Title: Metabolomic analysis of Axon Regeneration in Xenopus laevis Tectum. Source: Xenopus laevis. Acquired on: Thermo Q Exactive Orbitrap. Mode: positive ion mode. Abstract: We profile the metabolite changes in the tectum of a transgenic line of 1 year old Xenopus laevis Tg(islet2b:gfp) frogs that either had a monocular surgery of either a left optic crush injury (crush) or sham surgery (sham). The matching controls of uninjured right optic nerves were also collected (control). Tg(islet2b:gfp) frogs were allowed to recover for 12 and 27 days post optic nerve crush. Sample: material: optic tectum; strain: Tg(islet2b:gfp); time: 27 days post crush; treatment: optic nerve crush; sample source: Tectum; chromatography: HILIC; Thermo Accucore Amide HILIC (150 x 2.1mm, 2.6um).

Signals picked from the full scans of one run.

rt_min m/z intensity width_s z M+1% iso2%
1.91 136.1117 1.3e5 3 - - -
1.91 424.3615 1.3e5 3 - - -
1.91 313.1973 1.2e5 16 - - -
1.91 181.1330 1.1e5 3 - - -
1.91 340.2565 1.1e5 6 - - -
1.93 102.0551 1.3e6 4 - - -
1.93 196.0033 2.5e5 6 - - -
1.95 106.0863 2.9e5 9 - - -
1.98 328.2317 4.9e5 16 - - -
1.98 301.2038 3.7e5 16 - - -
1.98 139.0497 3.2e5 5 - - -
1.98 798.6421 3.2e5 12 1 43 -
1.98 433.2820 2.7e5 13 - - -
1.98 604.3512 2.6e5 12 - - -
1.98 782.6468 2.4e5 7 1 61 -
1.98 489.3596 2.3e5 6 - - -
1.98 328.1377 1.7e5 12 - - -
1.98 656.3919 1.6e5 16 - - -
1.98 826.6727 1.5e5 7 - - -
1.98 506.3226 1.5e5 18 - - -
1.98 309.2453 1.4e5 5 - - -
1.98 810.6784 1.4e5 14 - - -
1.98 322.1342 1.4e5 13 - - -
1.98 168.0650 1.2e5 7 - - -
2.00 71.0245 4.9e5 17 - - -
2.00 136.0501 3.5e5 17 - - -
2.00 122.0809 2.8e5 31 - - -
2.00 87.7041 1.5e5 3 - - -
2.00 67.0296 1.3e5 8 - - -
2.00 77.0714 1.3e5 6 - - -
2.02 138.0657 1.3e6 188 - - -
2.02 100.0871 8.3e5 12 - - -
2.02 138.1216 3.5e5 31 - - -
2.02 462.2961 1.6e5 13 - - -
2.02 149.0817 1.4e5 18 - - -
2.02 420.3301 1.4e5 42 - - -
2.04 102.0551 1.4e6 7 - - -
2.04 520.3308 1.2e6 13 - - -
2.04 230.2470 1.7e5 14 - - -
2.07 146.1171 1.2e6 7 - - -
2.07 282.3145 8.4e5 7 1 17 -
2.07 118.1225 5.3e5 8 - - -
2.07 217.1039 3.4e5 7 - - -
2.07 319.2943 3.4e5 14 - - -
2.07 348.3247 3.3e5 13 - - -
2.07 320.2935 2.5e5 12 - - -
2.07 648.3774 2.3e5 14 - - -
2.07 567.3464 2.3e5 16 - - -
2.07 334.2857 1.7e5 14 - - -
2.07 665.4637 1.6e5 14 - - -
2.07 342.3353 1.2e5 13 - - -
2.09 284.3385 3.4e5 10 - - -
2.09 521.3341 2.4e5 14 - - -
2.09 152.0813 2.3e5 16 - - -
2.09 110.0713 1.8e5 5 - - -
2.09 409.1817 1.6e5 5 - - -
2.09 210.1329 1.5e5 12 - - -
2.09 228.2314 1.5e5 12 - - -
2.09 374.3401 1.5e5 12 - - -
2.09 321.1297 1.5e5 6 - - -
2.09 516.2995 1.5e5 15 - - -
2.09 316.3198 1.4e5 16 - - -
2.09 827.6759 1.4e5 12 - - -
2.09 229.2711 1.4e5 14 - - -
2.09 365.1556 1.3e5 6 - - -
2.09 387.0856 1.3e5 12 - - -
2.09 332.2702 1.3e5 12 - - -
2.09 597.3371 1.3e5 6 - - -
2.09 277.1130 1.2e5 9 - - -
2.09 126.1104 1.2e5 8 - - -
2.09 85.0674 1.1e5 20 - - -
2.12 284.2056 1.1e6 14 - - -
2.12 69.0452 1.0e6 9 - - -
2.12 257.3022 9.6e5 12 - - -
2.12 564.3569 9.4e5 13 1 31 -
2.12 608.3828 8.8e5 7 1 26 -
2.12 313.3200 6.9e5 13 - - -
2.12 325.1532 6.9e5 9 - - -
2.12 346.3090 6.4e5 14 1 25 -
2.12 88.1124 5.9e5 8 - - -
2.12 314.3040 5.7e5 12 1 22 -
2.12 330.2261 4.3e5 13 - - -
2.12 284.3217 4.2e5 7 - - -
2.12 318.2779 3.7e5 12 - - -
2.12 312.2884 3.5e5 8 - - -
2.12 132.1016 3.5e5 8 - - -
2.12 368.4235 3.4e5 6 - - -
2.12 284.3375 3.4e5 7 - - -
2.12 270.2781 3.0e5 8 - - -
2.12 462.2403 2.8e5 12 - - -
2.12 533.3857 2.7e5 16 - - -
2.12 692.4035 2.6e5 10 1 37 -
2.12 611.3724 2.6e5 10 - - -
2.12 621.4375 2.5e5 13 - - -
2.12 296.2935 2.4e5 7 - - -
2.12 742.4471 2.3e5 13 - - -
2.12 472.3614 2.3e5 13 - - -
2.12 523.3205 2.1e5 13 - - -
2.12 312.2155 1.9e5 8 - - -
2.12 655.3983 1.9e5 13 - - -
2.12 480.2880 1.8e5 7 - - -
2.12 445.3335 1.8e5 17 - - -
2.12 312.3612 1.8e5 12 - - -
2.12 612.3658 1.7e5 13 - - -
2.12 736.4293 1.5e5 7 - - -
2.12 330.3141 1.5e5 6 - - -
2.12 215.1246 1.5e5 8 - - -
2.12 300.3078 1.4e5 6 - - -
2.12 368.2878 1.3e5 7 - - -
2.12 71.0819 1.3e5 13 - - -
2.12 251.2037 1.3e5 15 - - -
2.12 390.2389 1.3e5 15 - - -
2.12 796.5376 1.2e5 15 - - -
2.12 272.2936 1.2e5 12 - - -
2.12 516.3875 1.2e5 18 - - -
2.12 272.2766 1.2e5 13 - - -
2.12 119.1178 1.2e5 6 - - -
2.12 700.4179 1.2e5 16 - - -
2.12 103.0584 1.1e5 6 - - -
2.14 96.0558 3.2e5 180 - - -
2.14 83.0558 2.2e5 4 - - -
2.16 91.1134 2.5e5 18 - - -
2.16 83.0684 1.4e5 5 - - -
2.18 72.0812 2.7e5 19 - - -
2.31 300.2003 1.9e6 4 1 12 -
2.31 146.1170 1.7e6 4 - - -
2.31 256.1743 1.6e6 4 - - -
2.31 344.2263 1.6e6 4 1 18 -
2.31 388.2522 1.4e6 4 1 15 -
2.31 240.1795 1.3e6 8 - - -
2.31 69.0452 1.0e6 7 - - -
2.31 282.3142 9.8e5 4 1 22 -
2.31 432.2784 9.7e5 4 1 22 -
2.31 208.1171 8.7e5 7 1 9 -
2.31 228.2676 8.0e5 4 1 15 -
2.31 88.1123 7.9e5 4 - - -
2.31 130.1586 7.6e5 4 - - -
2.31 476.3044 7.6e5 7 1 28 -
2.31 576.4081 7.5e5 4 1 29 -
2.31 250.2002 7.4e5 10 - - -
2.31 532.3820 7.4e5 4 - - -
2.31 564.3565 7.3e5 4 1 28 -
2.31 520.3305 7.2e5 4 1 23 -
2.31 167.1536 6.8e5 4 - - -
2.31 346.3088 6.7e5 4 1 24 -
2.31 608.3825 6.6e5 5 1 29 6
2.31 118.0860 6.6e5 4 - - -
2.31 314.3038 6.5e5 4 1 19 -
2.31 299.3044 6.4e5 8 - - -
2.31 233.2002 6.3e5 4 1 15 -
2.31 566.3428 6.1e5 4 1 29 27
2.31 488.3560 6.0e5 7 1 32 -
2.31 313.3198 6.0e5 4 1 30 -
2.31 522.3168 5.9e5 4 1 28 32
2.31 271.2731 5.9e5 5 1 15 -
2.31 139.1224 5.8e5 4 - - -
2.31 652.4085 5.8e5 4 1 28 -
2.31 620.4341 5.6e5 4 1 33 -
2.31 610.3690 5.5e5 4 - - -
2.31 258.2780 5.0e5 5 - - -
2.31 79.9900 4.8e5 4 - - -
2.31 444.3299 4.8e5 4 1 29 -
2.31 478.2908 4.7e5 4 1 30 -
2.31 337.1448 4.4e5 4 - - -
2.31 296.2418 4.4e5 7 - - -
2.31 132.1015 4.3e5 4 - - -
2.31 328.2314 4.3e5 4 - - -
2.31 239.1478 4.3e5 4 - - -
2.31 263.0876 4.1e5 4 - - -
2.31 285.2887 4.1e5 8 - - -
2.31 353.1436 4.1e5 4 1 25 -
2.31 318.2777 4.1e5 4 1 23 -
2.31 312.2881 4.0e5 4 - - -
2.31 654.3948 4.0e5 5 1 39 -
2.31 182.1896 3.9e5 4 - - -
2.31 217.1037 3.9e5 4 - - -
2.31 261.1296 3.8e5 4 - - -
2.31 348.3245 3.7e5 4 - - -
2.31 139.0497 3.6e5 6 - - -
2.31 305.1555 3.6e5 4 - - -
2.31 296.2934 3.6e5 4 - - -
2.31 148.0962 3.4e5 8 - - -
2.31 698.4210 3.3e5 4 1 27 -
2.31 233.1737 3.3e5 9 1 11 -
2.31 273.1659 3.3e5 4 - - -
2.31 330.2258 3.2e5 4 - - -
2.31 434.2649 3.1e5 6 - - -
2.31 270.2779 3.1e5 4 - - -
2.31 366.2904 3.0e5 4 - - -
2.31 195.1484 2.8e5 4 - - -
2.31 252.1430 2.7e5 5 - - -
2.31 285.3267 2.7e5 6 1 19 -
2.31 206.1015 2.6e5 8 - - -
2.31 196.2052 2.6e5 5 - - -
2.31 338.2592 2.5e5 4 - - -
2.31 277.0764 2.5e5 4 1 24 -
2.31 708.4861 2.5e5 4 - - -
2.31 158.1533 2.5e5 4 - - -
2.31 215.1245 2.2e5 4 - - -
2.31 472.3612 2.0e5 6 - - -
2.31 506.3220 2.0e5 4 - - -
2.31 153.1380 2.0e5 4 - - -
2.31 372.2574 2.0e5 4 - - -
2.31 742.4470 2.0e5 4 1 46 -
2.31 159.1122 2.0e5 8 - - -
2.31 242.2831 1.9e5 4 - - -
2.31 462.2958 1.9e5 6 - - -
2.31 428.3351 1.9e5 6 - - -
2.31 312.3610 1.9e5 4 - - -
2.31 230.2469 1.9e5 4 - - -
2.31 692.4031 1.8e5 4 - - -
2.31 349.1816 1.7e5 4 - - -
2.31 228.2312 1.7e5 4 - - -
2.31 612.3656 1.7e5 4 - - -
2.31 210.1692 1.7e5 23 - - -
2.31 365.1555 1.7e5 4 - - -
2.31 322.1339 1.6e5 7 - - -
2.31 336.2728 1.6e5 6 - - -
2.31 280.1895 1.6e5 4 - - -
2.31 71.0819 1.5e5 4 - - -
2.31 286.3091 1.5e5 4 - - -
2.31 328.1374 1.5e5 4 - - -
2.31 342.3350 1.5e5 6 - - -
2.31 387.0852 1.5e5 6 - - -
2.31 321.1295 1.5e5 4 - - -
2.31 190.1066 1.4e5 8 - - -
2.31 786.4727 1.4e5 5 - - -
2.31 168.1224 1.4e5 34 - - -
2.31 272.2935 1.4e5 8 - - -
2.31 736.4291 1.3e5 6 - - -
2.31 119.1177 1.3e5 5 - - -
2.31 242.2466 1.2e5 3 - - -
2.31 295.0869 1.2e5 6 - - -
2.31 203.1746 1.2e5 7 - - -
2.31 332.2698 1.2e5 4 - - -
2.31 604.3508 1.2e5 7 - - -
2.31 328.3193 1.2e5 4 - - -
2.31 560.3252 1.1e5 10 - - -
2.31 330.3139 1.1e5 4 - - -
2.31 360.2362 1.1e5 8 - - -
2.31 364.3402 1.1e5 5 - - -
2.31 144.1377 1.1e5 4 - - -
2.33 84.0577 5.0e5 14 - - -
2.33 100.0870 4.5e5 18 - - -
2.33 278.2314 2.1e5 8 - - -
2.33 752.5119 1.5e5 5 - - -
2.33 536.6104 1.3e5 5 - - -
2.35 82.0484 4.5e5 14 - - -
2.44 69.0452 1.7e6 5 - - -
2.44 113.1072 1.5e6 4 1 8 -
2.44 88.1123 1.4e6 4 1 7 -
2.44 282.3143 1.2e6 5 1 17 -
2.44 167.1536 7.7e5 5 1 11 -
2.44 79.9901 7.3e5 5 - - -
2.44 105.1103 7.1e5 4 - - -
2.44 326.3766 7.0e5 5 1 22 -
2.44 532.3821 6.5e5 5 - - -
2.44 488.3560 6.1e5 5 1 23 -
2.44 118.0860 5.8e5 5 - - -
2.44 87.1000 5.2e5 6 - - -
2.44 320.2878 4.9e5 5 1 18 -
2.44 564.3564 4.8e5 5 - - -
2.44 566.3429 4.7e5 5 1 32 21
2.44 263.0877 4.4e5 5 - - -
2.44 132.1015 4.3e5 5 - - -
2.44 610.3690 4.1e5 5 1 25 38
2.44 478.2908 3.9e5 5 - - -
2.44 348.3245 3.8e5 5 - - -
2.44 296.2934 3.3e5 6 - - -
2.44 116.1068 2.8e5 4 - - -
2.44 285.3267 2.4e5 5 - - -
2.44 242.2831 2.3e5 6 - - -
2.44 158.1533 2.1e5 6 - - -
2.44 306.3051 2.1e5 5 - - -
2.44 277.1128 2.0e5 5 - - -
2.44 365.1555 2.0e5 8 - - -
2.44 349.1816 1.7e5 6 - - -
2.44 153.1380 1.7e5 5 - - -
2.44 321.1295 1.7e5 7 - - -
2.44 536.6105 1.7e5 5 - - -
2.44 228.2312 1.7e5 7 - - -
2.44 342.3351 1.6e5 7 - - -
2.44 330.3140 1.6e5 8 - - -
2.44 302.2829 1.6e5 8 - - -
2.44 322.1340 1.6e5 6 - - -
2.44 172.1689 1.6e5 8 - - -
2.44 742.4466 1.6e5 5 - - -
2.44 144.1377 1.5e5 6 - - -
2.44 203.1746 1.5e5 5 - - -
2.44 110.0712 1.4e5 6 - - -
2.44 347.1292 1.4e5 5 - - -
2.44 409.1816 1.3e5 7 - - -
2.44 453.2074 1.3e5 5 - - -
2.44 277.1037 1.3e5 8 - - -
2.44 316.3197 1.2e5 5 - - -
2.44 141.1016 1.2e5 15 - - -
2.44 536.3630 1.1e5 5 - - -
2.45 125.1070 1.5e6 5 - - -
2.45 300.2003 1.3e6 5 1 16 -
2.45 344.2263 1.3e6 6 1 19 -
2.45 256.1742 1.3e6 6 1 10 -
2.45 388.2522 1.0e6 5 1 16 -
2.45 432.2784 7.2e5 6 1 19 -
2.45 228.2676 7.1e5 6 - - -
2.45 195.1219 6.8e5 6 - - -
2.45 233.2002 6.6e5 5 - - -
2.45 139.1224 6.4e5 5 - - -
2.45 118.1224 5.7e5 6 - - -
2.45 476.3044 5.6e5 5 1 21 -
2.45 308.2417 5.3e5 6 - - -
2.45 141.1380 5.2e5 5 1 12 -
2.45 337.1448 5.1e5 5 1 24 -
2.45 576.4080 5.1e5 5 1 47 -
2.45 217.1038 5.0e5 5 - - -
2.45 314.3038 5.0e5 5 1 21 -
2.45 177.0876 5.0e5 6 - - -
2.45 328.2314 4.9e5 6 - - -
2.45 271.2731 4.7e5 6 - - -
2.45 620.4341 4.6e5 6 1 34 -
2.45 388.3919 4.6e5 5 1 28 -
2.45 261.1297 4.6e5 6 - - -
2.45 444.3300 4.5e5 5 1 26 -
2.45 520.3304 4.5e5 5 - - -
2.45 318.2777 4.3e5 6 - - -
2.45 608.3823 4.2e5 5 1 27 -
2.45 522.3169 4.1e5 5 1 33 50
2.45 273.1660 4.0e5 6 - - -
2.45 239.1478 4.0e5 5 - - -
2.45 353.1437 3.6e5 5 1 28 -
2.45 111.0916 3.5e5 6 - - -
2.45 296.2418 3.5e5 6 - - -
2.45 305.1556 3.5e5 5 - - -
2.45 182.1896 3.5e5 6 - - -
2.45 664.4600 3.3e5 5 1 44 -
2.45 414.1459 3.2e5 5 1 31 -
2.45 366.2905 3.0e5 6 1 29 -
2.45 654.3949 3.0e5 6 1 39 35
2.45 312.2882 3.0e5 5 - - -
2.45 696.4345 3.0e5 5 1 34 -
2.45 698.4209 2.9e5 5 1 55 -
2.45 319.2941 2.9e5 6 - - -
2.45 233.1736 2.8e5 6 - - -
2.45 270.2779 2.8e5 6 - - -
2.45 400.3039 2.7e5 5 1 24 -
2.45 195.1484 2.6e5 5 - - -
2.45 320.2932 2.5e5 5 1 21 -
2.45 277.0765 2.5e5 5 1 25 -
2.45 708.4860 2.3e5 6 - - -
2.45 338.2593 2.2e5 5 - - -
2.45 196.2052 2.1e5 6 - - -
2.45 244.1896 2.1e5 5 - - -
2.45 139.0497 2.0e5 5 - - -
2.45 215.1245 1.9e5 6 - - -
2.45 330.2259 1.7e5 5 - - -
2.45 334.2855 1.6e5 6 - - -
2.45 428.3351 1.6e5 6 - - -
2.45 328.3194 1.6e5 6 - - -
2.45 127.1226 1.5e5 5 - - -
2.45 472.3612 1.5e5 5 - - -
2.45 752.5123 1.4e5 5 - - -
2.45 336.2728 1.4e5 5 - - -
2.45 462.2959 1.4e5 6 - - -
2.45 99.0554 1.3e5 6 - - -
2.45 71.0819 1.3e5 6 - - -
2.45 653.4116 1.3e5 5 - - -
2.45 280.1895 1.2e5 6 - - -
2.45 119.1177 1.2e5 5 - - -
2.45 314.3232 1.2e5 5 - - -
2.45 272.2935 1.2e5 6 - - -
2.47 84.0577 5.5e5 23 - - -
2.47 137.0583 2.3e5 6 - - -
2.47 278.0661 2.0e5 6 - - -
2.47 79.0294 1.6e5 67 - - -
2.47 241.1827 1.4e5 6 - - -
2.47 101.1074 1.4e5 6 - - -
2.59 100.0870 7.9e5 4 - - -
2.59 88.1123 7.1e5 4 - - -
2.59 740.4605 1.9e5 20 - - -
2.65 91.0543 2.0e5 9 - - -
2.65 119.0852 1.2e5 10 - - -
2.68 215.1246 1.3e5 8 - - -
2.70 146.1170 1.3e6 7 1 8 -
2.70 167.1536 6.0e5 7 - - -
2.70 300.2884 5.1e5 36 - - -
2.70 374.3401 3.7e5 9 - - -
2.70 263.0878 3.5e5 6 - - -
2.70 105.1104 2.7e5 7 - - -
2.70 217.1038 2.6e5 9 - - -
2.70 132.1015 2.3e5 8 - - -
2.70 87.1001 2.1e5 7 - - -
2.70 261.1297 2.0e5 8 - - -
2.70 305.1557 1.9e5 15 - - -
2.70 277.1128 1.6e5 9 - - -
2.70 153.1380 1.4e5 15 - - -
2.70 313.1971 1.3e5 10 - - -
2.70 203.1746 1.2e5 9 - - -
2.70 365.1556 1.2e5 12 - - -
2.70 332.3400 1.2e5 15 - - -
2.70 278.0660 1.1e5 6 - - -
2.72 346.3089 1.2e6 30 1 24 -
